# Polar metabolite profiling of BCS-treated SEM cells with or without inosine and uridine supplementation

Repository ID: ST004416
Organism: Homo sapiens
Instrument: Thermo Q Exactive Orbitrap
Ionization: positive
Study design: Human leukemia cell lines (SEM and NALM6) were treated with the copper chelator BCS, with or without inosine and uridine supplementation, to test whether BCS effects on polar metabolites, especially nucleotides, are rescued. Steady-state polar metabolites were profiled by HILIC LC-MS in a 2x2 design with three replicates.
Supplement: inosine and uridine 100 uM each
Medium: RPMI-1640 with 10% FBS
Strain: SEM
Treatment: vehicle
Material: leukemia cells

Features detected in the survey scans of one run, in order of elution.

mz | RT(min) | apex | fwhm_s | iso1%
446.219 | 3.50 | 1.3e5 | 10 | -
255.043 | 3.52 | 5.5e5 | 5 | -
845.438 | 3.52 | 1.6e5 | 44 | -
156.065 | 3.52 | 1.6e5 | 40 | -
256.092 | 3.52 | 1.5e5 | 24 | -
203.175 | 3.52 | 1.3e5 | 10 | -
731.605 | 3.52 | 1.0e5 | 25 | -
605.550 | 3.52 | 8.4e4 | 10 | -
127.086 | 3.53 | 3.6e5 | 20 | -
414.222 | 3.53 | 2.5e5 | 10 | -
276.144 | 3.53 | 1.5e5 | 24 | -
605.357 | 3.53 | 1.4e5 | 15 | -
147.092 | 3.53 | 1.2e5 | 28 | -
212.055 | 3.53 | 9.5e4 | 12 | -
71.939 | 3.55 | 3.1e5 | 13 | -
90.108 | 3.55 | 1.9e5 | 22 | -
90.547 | 3.55 | 1.3e5 | 11 | -
731.541 | 3.55 | 1.2e5 | 12 | -
230.066 | 3.57 | 5.7e5 | 17 | -
414.029 | 3.57 | 4.8e5 | 10 | -
241.154 | 3.57 | 3.8e5 | 16 | -
294.154 | 3.57 | 2.5e5 | 83 | -
215.102 | 3.57 | 1.3e5 | 13 | -
284.331 | 3.57 | 1.3e5 | 46 | -
180.175 | 3.57 | 1.1e5 | 6 | -
88.112 | 3.57 | 1.0e5 | 25 | -
214.253 | 3.57 | 7.6e4 | 10 | -
143.081 | 3.59 | 5.7e5 | 7 | -
172.060 | 3.59 | 4.9e5 | 20 | -
332.330 | 3.59 | 2.3e5 | 43 | -
271.092 | 3.59 | 1.4e5 | 31 | -
111.055 | 3.59 | 1.4e5 | 36 | -
771.569 | 3.59 | 1.1e5 | 16 | -
227.066 | 3.59 | 9.7e4 | 9 | -
370.331 | 3.59 | 9.5e4 | 9 | -
87.623 | 3.61 | 1.6e5 | 18 | -
313.102 | 3.61 | 1.2e5 | 7 | -
353.324 | 3.61 | 1.1e5 | 8 | -
116.070 | 3.61 | 1.1e5 | 9 | -
203.062 | 3.61 | 9.7e4 | 9 | -
294.115 | 3.61 | 9.6e4 | 14 | -
693.407 | 3.61 | 9.2e4 | 22 | -
304.299 | 3.63 | 2.5e5 | 30 | -
198.087 | 3.63 | 2.4e5 | 37 | -
155.045 | 3.63 | 2.4e5 | 24 | -
839.631 | 3.63 | 1.2e5 | 11 | -
425.287 | 3.65 | 1.8e5 | 35 | -
782.472 | 3.65 | 1.1e5 | 17 | -
202.216 | 3.65 | 1.0e5 | 14 | -
133.076 | 3.65 | 9.5e4 | 9 | -
489.361 | 3.65 | 9.0e4 | 10 | -
814.686 | 3.65 | 8.8e4 | 9 | -
213.098 | 3.67 | 2.2e5 | 46 | -
435.939 | 3.67 | 1.2e5 | 35 | -
696.436 | 3.67 | 1.0e5 | 9 | -
328.109 | 3.67 | 9.8e4 | 35 | -
228.232 | 3.67 | 8.2e4 | 17 | -
675.939 | 3.69 | 1.3e5 | 9 | -
719.541 | 3.69 | 1.2e5 | 24 | -
206.083 | 3.69 | 1.2e5 | 16 | -
150.112 | 3.71 | 7.2e5 | 26 | -
844.434 | 3.71 | 2.9e5 | 79 | -
84.620 | 3.71 | 1.2e5 | 6 | -
281.139 | 3.71 | 1.0e5 | 9 | -
166.097 | 3.71 | 9.1e4 | 6 | -
308.097 | 3.71 | 8.9e4 | 9 | -
368.264 | 3.71 | 8.7e4 | 11 | -
239.175 | 3.73 | 1.8e5 | 21 | -
233.157 | 3.73 | 1.2e5 | 17 | -
594.030 | 3.73 | 9.9e4 | 18 | -
126.055 | 3.73 | 9.9e4 | 25 | -
162.076 | 3.75 | 5.9e5 | 28 | -
158.117 | 3.75 | 2.6e5 | 18 | -
90.108 | 3.75 | 2.1e5 | 7 | -
123.100 | 3.75 | 1.2e5 | 30 | -
90.547 | 3.75 | 1.1e5 | 13 | -
146.117 | 3.76 | 1.3e5 | 26 | -
377.233 | 3.76 | 1.2e5 | 22 | -
403.119 | 3.76 | 1.2e5 | 13 | -
126.101 | 3.78 | 9.1e5 | 9 | -
281.099 | 3.78 | 2.1e5 | 16 | -
681.482 | 3.78 | 1.0e5 | 15 | -
798.597 | 3.78 | 9.6e4 | 9 | -
184.133 | 3.78 | 9.0e4 | 13 | -
267.083 | 3.78 | 8.6e4 | 7 | -
125.071 | 3.80 | 2.5e5 | 22 | -
384.294 | 3.80 | 1.4e5 | 45 | -
665.464 | 3.80 | 1.2e5 | 14 | -
141.066 | 3.80 | 9.7e4 | 9 | -
175.148 | 3.80 | 8.1e4 | 63 | -
413.774 | 3.82 | 3.0e5 | 9 | -
71.939 | 3.82 | 2.5e5 | 28 | -
137.059 | 3.82 | 1.9e5 | 17 | -
103.054 | 3.82 | 1.4e5 | 22 | -
695.423 | 3.82 | 1.3e5 | 6 | -
192.138 | 3.82 | 9.8e4 | 14 | -
776.556 | 3.82 | 9.7e4 | 20 | -
354.248 | 3.82 | 9.0e4 | 12 | -
309.126 | 3.82 | 7.6e4 | 10 | -
90.108 | 3.84 | 2.5e5 | 6 | -
